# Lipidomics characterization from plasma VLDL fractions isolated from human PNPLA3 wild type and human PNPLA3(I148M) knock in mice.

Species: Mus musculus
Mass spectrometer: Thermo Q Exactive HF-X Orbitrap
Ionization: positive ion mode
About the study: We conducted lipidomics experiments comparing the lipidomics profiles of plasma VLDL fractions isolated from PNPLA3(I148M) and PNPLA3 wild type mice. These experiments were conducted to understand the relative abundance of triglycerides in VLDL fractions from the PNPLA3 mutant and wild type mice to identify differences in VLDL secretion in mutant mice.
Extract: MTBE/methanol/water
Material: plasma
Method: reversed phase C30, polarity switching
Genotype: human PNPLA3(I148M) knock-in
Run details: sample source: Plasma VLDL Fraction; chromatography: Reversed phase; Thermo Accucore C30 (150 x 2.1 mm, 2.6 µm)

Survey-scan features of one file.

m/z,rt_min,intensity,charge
744.6722,12.17,5.5e5,-
707.6069,12.18,1.5e7,1
702.6520,12.18,3.8e6,-
667.6141,12.18,1.6e6,1
685.6250,12.20,2.6e7,1
806.5704,12.20,5.1e6,1
773.6887,12.20,3.4e6,-
703.5770,12.20,6.1e5,1
755.5574,12.20,5.3e5,1
376.3956,12.24,8.1e6,1
665.6563,12.24,7.2e6,1
225.0959,12.24,2.6e6,1
774.6920,12.24,1.8e6,1
211.1166,12.24,1.0e6,-
832.5865,12.24,6.9e5,1
209.1008,12.24,6.0e5,-
409.3132,12.24,5.1e5,-
681.5795,12.24,4.6e5,1
253.0907,12.26,5.3e6,1
267.1064,12.26,5.1e6,1
760.6295,12.26,4.6e6,1
521.5048,12.26,8.0e5,1
683.6095,12.26,6.2e5,1
240.1149,12.26,5.1e5,-
269.0648,12.26,5.1e5,-
738.6478,12.27,9.0e7,1
737.6417,12.29,3.7e6,-
369.3513,12.30,5.7e5,1
709.6929,12.30,4.7e5,1
759.5883,12.33,1.7e7,1
570.5477,12.33,1.1e7,1
742.5617,12.33,3.6e6,1
729.6624,12.33,2.7e6,1
758.5822,12.33,9.5e5,-
569.5414,12.33,7.0e5,-
745.6963,12.33,6.5e5,1
723.6031,12.34,7.0e6,1
764.5437,12.34,1.6e6,1
745.6562,12.34,1.1e6,1
789.6833,12.34,9.6e5,1
830.6251,12.34,8.4e5,1
743.6782,12.34,7.8e5,-
770.6901,12.34,6.7e5,1
679.5756,12.34,5.9e5,-
859.7622,12.34,5.4e5,-
769.6922,12.34,4.7e5,-
760.6715,12.34,4.4e5,1
610.1848,12.40,8.0e5,1
782.5704,12.57,4.1e6,1
808.5860,12.67,5.5e5,1
758.5705,12.81,8.2e6,1
522.5979,12.87,7.2e6,1
784.5858,12.88,8.0e5,1
726.4635,12.93,7.4e5,-
801.4955,12.93,5.3e5,-
681.4847,12.94,2.9e6,1
680.4812,12.99,6.3e6,-
663.4545,13.00,7.6e6,1
685.4364,13.00,2.5e6,1
723.5133,13.00,1.2e6,1
747.5233,13.10,8.9e5,1
707.4919,13.10,8.5e5,1
837.5927,13.10,4.3e5,1
723.6021,13.12,8.0e6,1
751.5186,13.12,3.3e6,1
729.6610,13.12,7.5e5,1
765.1054,13.15,1.0e6,2
757.6270,13.15,9.2e5,-
773.6888,13.16,1.3e6,1
753.6143,13.17,2.6e8,1
775.5957,13.17,1.1e7,1
776.0980,13.17,7.8e5,-
774.5910,13.17,7.2e5,-
751.6000,13.17,6.9e5,-
772.5869,13.17,4.6e5,2
791.5675,13.17,4.5e5,-
752.6084,13.19,1.7e7,-
764.6029,13.19,1.2e6,1
789.6837,13.19,1.1e6,1
843.5844,13.20,4.7e5,1
745.6574,13.22,1.1e6,1
784.5863,13.22,6.5e5,1
739.5733,13.22,4.9e5,-
725.6086,13.25,1.0e6,-
299.1099,13.34,4.7e5,-
711.5673,13.48,4.0e6,1
684.2041,13.66,4.1e6,1
536.6137,13.68,5.0e5,1
735.6384,13.79,9.6e5,1
713.6564,13.82,1.4e6,1
665.5822,13.82,4.5e5,1
834.6025,13.95,8.1e5,1
760.5859,14.13,2.4e6,1
810.6018,14.35,2.3e6,1
1042.9283,14.45,6.2e5,-
1000.9029,14.47,1.9e6,1
1071.9404,14.47,1.8e6,1
1068.9438,14.47,4.3e5,1
983.8765,14.48,2.8e7,1
1005.8582,14.48,1.2e7,1
1021.8321,14.48,8.2e5,1
1043.9403,14.48,7.1e5,1
981.8613,14.48,4.8e5,1
550.6292,14.50,8.0e6,1
1027.9142,14.50,7.9e5,1
963.9078,14.51,5.5e6,1
1003.8420,14.51,4.3e5,1
227.0704,14.56,7.0e5,-
786.6018,14.59,2.9e6,1
758.2228,15.00,4.8e6,1
225.1711,15.66,4.4e6,-
658.6257,15.75,4.6e5,-
663.5806,15.77,5.2e5,1
610.5407,15.90,1.3e6,1
605.5844,15.91,1.5e6,1
565.5674,16.15,5.5e5,1
832.2417,16.16,3.5e6,1
505.5098,16.32,4.9e5,-
717.5645,16.37,4.6e5,-
712.6096,16.39,5.6e5,1
209.1763,16.93,1.5e6,-
906.2608,16.97,3.3e6,1
671.6424,17.08,8.9e5,1
691.6121,17.09,3.4e6,1
686.6573,17.09,2.9e6,1
669.6300,17.09,1.9e6,1
649.6613,17.09,1.1e6,1
757.6940,17.09,8.8e5,1
558.4889,17.09,5.9e5,1
226.1744,17.09,5.3e5,-
552.4781,17.09,5.0e5,1
369.3517,17.11,9.7e5,1
246.1015,17.11,6.4e5,-
563.4442,17.12,6.4e5,1
980.2795,17.61,2.7e6,1
961.8322,17.63,8.7e5,1
939.8500,17.63,8.4e5,1
941.8607,17.66,4.4e5,1
563.5338,17.75,4.4e5,-
967.8814,17.93,3.4e6,1
989.8632,17.93,3.1e6,1
947.9125,17.93,9.8e5,1
1055.9455,17.94,4.4e5,1
1054.2982,18.13,2.1e6,1
719.6457,18.13,4.7e5,1
533.5412,18.16,4.5e5,1
989.8633,18.46,6.6e6,1
967.8814,18.46,6.4e6,1
984.9070,18.46,9.2e5,1
947.9126,18.47,1.4e6,1
1055.9455,18.47,7.0e5,1
1129.3183,18.56,2.0e6,1
1128.3175,18.56,1.7e6,-
215.1255,19.19,8.0e5,-
679.5760,19.78,7.2e5,-
968.7723,19.79,5.2e5,1
399.3085,19.85,4.8e5,-
868.7400,19.87,5.3e5,1
918.7559,19.91,1.0e6,1
894.7557,19.97,1.1e6,1
944.7714,20.00,2.6e6,1
949.7265,20.00,7.5e5,1
722.5896,20.04,4.7e5,-
868.7403,20.12,6.0e5,1
968.7716,20.13,6.1e5,1
925.7267,20.19,6.1e5,-
818.7244,20.19,5.0e5,1
355.2818,20.20,8.5e5,-
870.7557,20.29,4.2e6,1
875.7114,20.29,1.1e6,1
899.7113,20.31,6.4e5,1
970.7857,20.31,5.0e5,1
894.7558,20.32,2.2e6,1
944.7712,20.32,9.9e5,1
896.7713,20.37,7.8e6,1
901.7264,20.37,1.8e6,1
844.7399,20.37,1.2e6,1
967.8085,20.37,8.2e5,1
946.7873,20.47,6.9e6,1
951.7426,20.47,1.0e6,1
1017.8251,20.47,5.3e5,1
870.7559,20.48,5.5e6,1
875.7116,20.48,1.2e6,1
941.7926,20.48,5.4e5,1
973.8678,20.48,4.4e5,1
700.6075,20.48,4.3e5,-
920.7718,20.50,1.5e7,1
925.7269,20.50,2.5e6,1
991.8091,20.50,1.2e6,1
968.9181,20.50,5.9e5,1
328.2541,20.54,4.9e5,-
371.2770,20.56,8.7e5,1
858.7563,20.56,6.6e5,1
884.7719,20.56,5.1e5,1
896.7717,20.67,1.0e7,1
922.7872,20.67,5.7e6,1
901.7269,20.67,1.9e6,1
927.7426,20.67,9.0e5,1
967.8094,20.67,7.7e5,1
949.8051,20.69,7.3e5,-
